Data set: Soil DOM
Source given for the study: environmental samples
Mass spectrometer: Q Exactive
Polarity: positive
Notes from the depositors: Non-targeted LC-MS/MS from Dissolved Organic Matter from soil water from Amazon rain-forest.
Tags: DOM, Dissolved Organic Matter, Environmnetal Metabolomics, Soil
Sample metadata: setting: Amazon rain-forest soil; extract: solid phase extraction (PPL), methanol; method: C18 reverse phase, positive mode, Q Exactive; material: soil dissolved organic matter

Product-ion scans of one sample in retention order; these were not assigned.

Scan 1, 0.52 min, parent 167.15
84.9594	100
102.9698	24
120.9803	14
125.9856	3
143.9962	7
167.1536	62

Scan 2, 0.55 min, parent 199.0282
78.9968	4
97.0071	19
106.9914	49
125.0019	100
148.0177	2
158.0021	53
176.0126	30

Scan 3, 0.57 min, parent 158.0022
78.9967	17
97.0071	46
106.9913	68
125.0017	100
158.0019	3

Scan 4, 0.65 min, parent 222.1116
87.0437	2
91.0539	26
130.0858	5
136.0751	2
136.1114	2
150.0906	2
162.0904	3
163.0382	2
163.0747	3
176.1057	3
178.1215	2
204.0999	7
204.1373	5
222.1114	100

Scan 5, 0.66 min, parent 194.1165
88.0212	2
107.0487	2
134.0959	2
135.0434	20
136.0751	1
148.0752	2
148.1114	3
149.0590	1
150.0904	1
162.0905	3
176.0682	1
176.1057	6
181.0713	1
194.1163	100

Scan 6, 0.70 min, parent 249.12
84.0806	2
166.8231	1
190.0853	1
193.8894	1
203.0808	1
203.1172	1
204.1017	1
205.0976	1
205.1321	4
217.0963	1
231.0765	3
231.1125	4
232.0959	2
249.1229	100

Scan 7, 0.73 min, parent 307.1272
84.0804	1
97.0755	1
100.0757	1
138.0543	1
179.0804	1
207.1241	1
247.1081	1
261.1215	3
263.1378	3
263.1750	1
271.1065	2
289.0833	3
289.1176	11
307.1283	100

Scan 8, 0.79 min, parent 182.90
90.9473	4
102.0492	2
113.9632	18
117.9653	1
119.0520	35
131.9734	9
141.9579	5
148.9762	2
154.9068	18
159.0123	2
159.9684	6
160.0129	6
169.8937	20
182.9015	100

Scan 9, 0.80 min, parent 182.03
80.9448	3
116.9656	20
130.9812	14
131.9526	3
144.9967	9
153.9075	4
154.9815	2
156.9968	7
159.0124	100
168.8943	4

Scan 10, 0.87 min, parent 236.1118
84.0440	13
98.0597	10
99.0437	10
111.0437	12
126.0544	35
138.0544	27
140.0702	8
144.0651	13
159.0646	100
168.0646	11
178.0882	20
186.0753	11
204.0854	11
218.1003	14

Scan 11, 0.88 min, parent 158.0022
78.9968	11
84.9594	8
97.0072	46
98.0959	2
106.9915	57
125.0019	100
148.0176	2
158.0025	3

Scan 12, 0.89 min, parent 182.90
90.9473	8
102.0492	5
113.9631	29
119.0519	100
131.9735	14
141.9579	9
148.9765	3
154.9067	13
159.9684	10
160.0132	5
169.8936	14
182.9015	73

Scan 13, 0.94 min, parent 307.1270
97.0756	2
144.0798	4
160.0751	2
171.0907	4
207.1232	4
225.1004	2
243.1116	2
245.1269	2
261.1219	4
263.1399	2
271.1064	7
289.0815	5
289.1168	19
307.1282	100

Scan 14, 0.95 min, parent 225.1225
81.0697	3
98.0960	22
137.1066	3
164.1064	2
165.1015	4
179.0815	2
179.1170	4
180.0650	2
181.1325	4
190.0485	1
207.0758	3
207.1118	6
208.0587	1
225.1221	100

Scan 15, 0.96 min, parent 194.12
107.0486	4
135.0434	38
141.9694	1
147.0628	7
148.0752	2
149.0585	1
153.0151	4
166.0852	1
170.9721	1
171.0257	10
173.0049	2
176.0685	3
176.1047	2
194.1163	100

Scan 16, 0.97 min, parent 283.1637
84.0805	13
100.1117	2
126.0908	3
178.0857	2
180.1011	2
196.0953	3
198.1115	17
221.1641	2
237.1230	2
239.1361	2
265.0793	2
265.1185	4
265.1537	10
283.1641	100

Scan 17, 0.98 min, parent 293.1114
187.0858	3
219.1122	3
229.0970	2
231.1126	3
233.0909	2
247.1069	6
247.1793	3
249.1238	4
249.1948	3
257.0913	5
275.0659	3
275.1017	15
275.1369	5
293.1127	100

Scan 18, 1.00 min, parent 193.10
87.0438	6
146.0594	100
147.0909	3
149.0701	2
151.0858	2
158.0588	4
165.0648	4
165.1014	2
175.0857	11
176.0694	3

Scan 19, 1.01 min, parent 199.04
97.0072	6
100.0752	4
106.9915	14
119.0520	100
125.0019	30
135.0467	18
140.0696	3
153.1017	5
154.0851	5
157.0964	5
158.0022	15
176.0126	9
181.0965	6
182.0801	4

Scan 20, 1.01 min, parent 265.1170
84.0806	2
102.0546	8
138.0546	2
142.0856	9
182.9019	5
205.0964	2
219.0758	2
219.1124	4
221.1269	3
229.0961	2
237.1230	5
247.0705	4
247.1065	9
265.1181	100

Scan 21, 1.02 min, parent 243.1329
81.0696	13
96.0802	8
98.0592	4
98.0960	92
142.0845	5
164.1064	9
167.1162	6
181.1328	28
183.1111	7
198.0736	6
225.0843	5
225.1222	27
226.1052	7
243.1318	100

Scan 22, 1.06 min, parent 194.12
107.0485	2
135.0435	38
141.9700	2
148.0752	3
148.1109	2
153.0151	5
166.0853	2
170.9722	2
171.0257	15
173.0046	4
176.0311	2
176.0686	3
176.1051	3
194.1164	100

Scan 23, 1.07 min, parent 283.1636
84.0805	11
98.0597	3
126.0906	2
178.0856	3
180.1016	2
198.1115	17
221.1642	2
223.1077	1
237.1227	2
239.1388	2
265.0819	3
265.1181	7
265.1534	10
283.1644	100

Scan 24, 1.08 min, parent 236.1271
117.0542	1
159.0646	31
174.0900	1
176.0688	1
176.1061	2
190.0848	2
190.1217	2
192.1002	2
200.1053	1
218.0777	2
218.0935	3
218.1147	6
219.0758	2
236.1269	100

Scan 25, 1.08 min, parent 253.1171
98.0960	2
151.0861	2
191.1178	2
193.0964	4
193.1325	2
207.1122	3
208.0596	3
208.0961	3
209.0910	2
221.0908	3
235.0726	2
235.1065	15
235.1432	2
253.1179	100

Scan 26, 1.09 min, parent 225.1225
81.0695	3
98.0960	23
165.0644	3
165.1017	8
166.0486	3
166.0851	3
179.0803	3
179.1177	4
180.0646	6
181.1329	6
207.0757	5
207.1115	11
208.0587	3
225.1218	100

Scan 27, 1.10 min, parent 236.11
150.0906	4
158.0958	2
159.0646	100
164.1064	2
176.0697	4
176.1060	5
178.0854	6
190.0846	6
190.1215	7
192.1006	6
218.0794	7
218.0945	8
218.1149	18
219.0768	2

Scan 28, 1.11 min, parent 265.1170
84.0804	2
102.0546	4
142.0857	4
182.9013	3
187.0860	2
219.0763	2
219.1119	4
229.0968	2
237.1214	3
247.0699	3
247.1070	12
247.1794	2
248.0912	2
265.1183	100

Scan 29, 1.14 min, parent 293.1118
112.0386	2
160.0755	2
187.0858	4
231.1122	4
233.0914	3
247.1069	6
249.1241	1
249.1943	3
257.0912	4
265.1158	1
275.0708	1
275.1016	15
275.1372	3
293.1127	100

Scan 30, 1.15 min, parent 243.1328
81.0697	11
84.0441	3
96.0803	6
98.0960	100
100.0385	3
100.1112	4
164.1061	9
181.1328	33
183.1109	4
197.1272	3
225.1224	24
225.1583	4
226.1064	8
243.1321	57
